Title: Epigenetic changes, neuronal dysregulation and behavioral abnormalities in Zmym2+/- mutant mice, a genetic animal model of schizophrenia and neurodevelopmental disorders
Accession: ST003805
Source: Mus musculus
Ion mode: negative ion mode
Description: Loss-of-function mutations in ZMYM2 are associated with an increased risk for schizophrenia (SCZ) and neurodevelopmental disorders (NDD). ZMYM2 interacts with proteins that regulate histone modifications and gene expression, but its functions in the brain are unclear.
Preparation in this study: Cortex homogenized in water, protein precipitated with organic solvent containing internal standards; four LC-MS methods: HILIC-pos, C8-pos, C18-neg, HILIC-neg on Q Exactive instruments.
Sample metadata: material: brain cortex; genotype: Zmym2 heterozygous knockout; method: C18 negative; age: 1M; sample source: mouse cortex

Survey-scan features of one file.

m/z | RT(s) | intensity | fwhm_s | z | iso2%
279.196 | 645 | 4.9e5 | 3 | 1 | -
129.976 | 645 | 5.3e5 | 24 | - | -
112.986 | 646 | 1.1e6 | 27 | 1 | -
89.024 | 646 | 1.1e6 | 5 | - | -
122.976 | 646 | 8.9e5 | 2 | - | -
121.999 | 646 | 4.8e5 | 2 | - | -
118.927 | 646 | 5.0e5 | 4 | - | -
140.986 | 646 | 3.7e5 | 6 | - | -
122.976 | 647 | 8.6e5 | 2 | - | -
121.999 | 648 | 5.0e5 | 2 | - | -
122.976 | 649 | 9.2e5 | 4 | - | -
118.927 | 650 | 4.0e5 | 2 | - | -
285.207 | 650 | 1.6e6 | 3 | 1 | 2
118.918 | 651 | 1.8e6 | 10 | - | -
140.986 | 651 | 3.6e5 | 3 | - | -
255.196 | 652 | 3.4e5 | 3 | - | -
122.976 | 653 | 8.6e5 | 2 | - | -
281.142 | 653 | 6.5e5 | 7 | 1 | 5
140.986 | 653 | 4.1e5 | 8 | - | -
118.918 | 653 | 1.8e6 | 2 | - | -
609.254 | 653 | 4.0e5 | 3 | 1 | -
526.313 | 653 | 3.1e5 | 3 | 1 | -
592.264 | 654 | 9.3e5 | 3 | 1 | 7
564.330 | 654 | 4.7e5 | 3 | 1 | 8
622.244 | 654 | 3.6e5 | 3 | 1 | -
624.202 | 654 | 5.3e5 | 3 | 1 | 13
122.976 | 654 | 8.5e5 | 2 | - | -
315.254 | 654 | 5.0e5 | 3 | - | -
171.139 | 654 | 3.2e5 | 4 | - | -
568.265 | 654 | 5.8e5 | 3 | 1 | -
277.180 | 655 | 2.0e6 | 4 | 1 | 2
121.999 | 656 | 5.3e5 | 5 | - | -
629.320 | 656 | 3.5e5 | 3 | 1 | -
122.976 | 657 | 9.2e5 | 5 | - | -
605.320 | 657 | 6.7e5 | 3 | 1 | 7
656.317 | 657 | 4.3e5 | 3 | 1 | 6
279.160 | 658 | 3.4e5 | 4 | 1 | -
89.024 | 659 | 1.0e6 | 6 | - | -
315.254 | 660 | 1.0e6 | 3 | 1 | -
122.976 | 661 | 8.7e5 | 2 | - | -
118.918 | 662 | 1.8e6 | 8 | - | -
89.024 | 662 | 1.0e6 | 2 | - | -
121.999 | 663 | 5.3e5 | 8 | - | -
140.986 | 663 | 3.9e5 | 7 | - | -
118.918 | 664 | 1.6e6 | 2 | - | -
476.277 | 664 | 1.1e6 | 3 | 1 | -
624.202 | 664 | 2.2e6 | 3 | 1 | 14
622.244 | 664 | 1.2e6 | 3 | 1 | 8
122.976 | 664 | 9.3e5 | 3 | - | -
664.195 | 664 | 3.5e5 | 3 | 1 | 24
117.929 | 664 | 2.1e6 | 2 | - | -
609.254 | 664 | 1.2e6 | 3 | 1 | 6
660.252 | 664 | 5.3e5 | 3 | 1 | -
644.226 | 664 | 4.8e5 | 3 | 1 | -
318.011 | 664 | 4.3e5 | 6 | 2 | -
582.235 | 664 | 3.9e5 | 3 | 1 | 35
134.895 | 665 | 4.0e5 | 70 | - | -
568.264 | 666 | 1.9e6 | 3 | 1 | 6
118.918 | 666 | 1.7e6 | 4 | - | -
600.202 | 666 | 1.1e6 | 2 | 1 | 12
122.976 | 666 | 9.7e5 | 3 | - | -
585.254 | 666 | 6.7e5 | 2 | 1 | -
598.244 | 666 | 6.6e5 | 3 | 1 | -
636.253 | 666 | 3.7e5 | 5 | 1 | -
138.970 | 666 | 3.4e5 | 55 | - | -
626.345 | 666 | 3.7e5 | 3 | 1 | -
564.329 | 667 | 1.9e6 | 3 | 1 | 7
602.300 | 667 | 3.4e5 | 3 | - | -
629.319 | 667 | 7.9e5 | 3 | 1 | 9
680.317 | 667 | 4.7e5 | 3 | 1 | 9
684.260 | 667 | 3.7e5 | 3 | 1 | 19
605.319 | 669 | 1.1e6 | 3 | 1 | 6
640.291 | 669 | 4.2e5 | 3 | 1 | 9
528.308 | 669 | 4.1e5 | 3 | 1 | -
602.345 | 669 | 3.9e5 | 3 | 1 | -
122.976 | 669 | 9.7e5 | 5 | - | -
656.317 | 669 | 7.0e5 | 3 | 1 | -
660.260 | 669 | 5.6e5 | 3 | 1 | -
578.301 | 669 | 4.7e5 | 3 | 1 | 33
428.873 | 671 | 2.8e6 | 3 | 1 | 78
474.878 | 671 | 2.6e6 | 3 | 1 | 78
118.918 | 671 | 2.2e6 | 3 | - | -
316.907 | 671 | 1.4e6 | 3 | 1 | -
426.876 | 671 | 1.3e6 | 3 | 1 | -
472.881 | 671 | 1.3e6 | 3 | 1 | -
432.867 | 671 | 9.3e5 | 3 | 1 | 22
478.872 | 671 | 8.7e5 | 3 | 1 | 21
118.927 | 671 | 5.6e5 | 21 | - | -
491.868 | 671 | 5.6e5 | 3 | 1 | 77
464.849 | 671 | 4.2e5 | 3 | 1 | 98
282.928 | 671 | 3.9e5 | 3 | 1 | 26
280.930 | 671 | 3.8e5 | 3 | - | -
318.904 | 671 | 1.7e6 | 3 | 1 | 53
122.976 | 671 | 9.1e5 | 2 | - | -
118.918 | 672 | 2.2e6 | 12 | - | -
121.999 | 672 | 6.0e5 | 4 | - | -
89.024 | 673 | 1.0e6 | 2 | - | -
243.899 | 673 | 5.2e5 | 25 | - | -
271.227 | 674 | 6.8e5 | 3 | 1 | -
89.024 | 674 | 9.3e5 | 2 | - | -
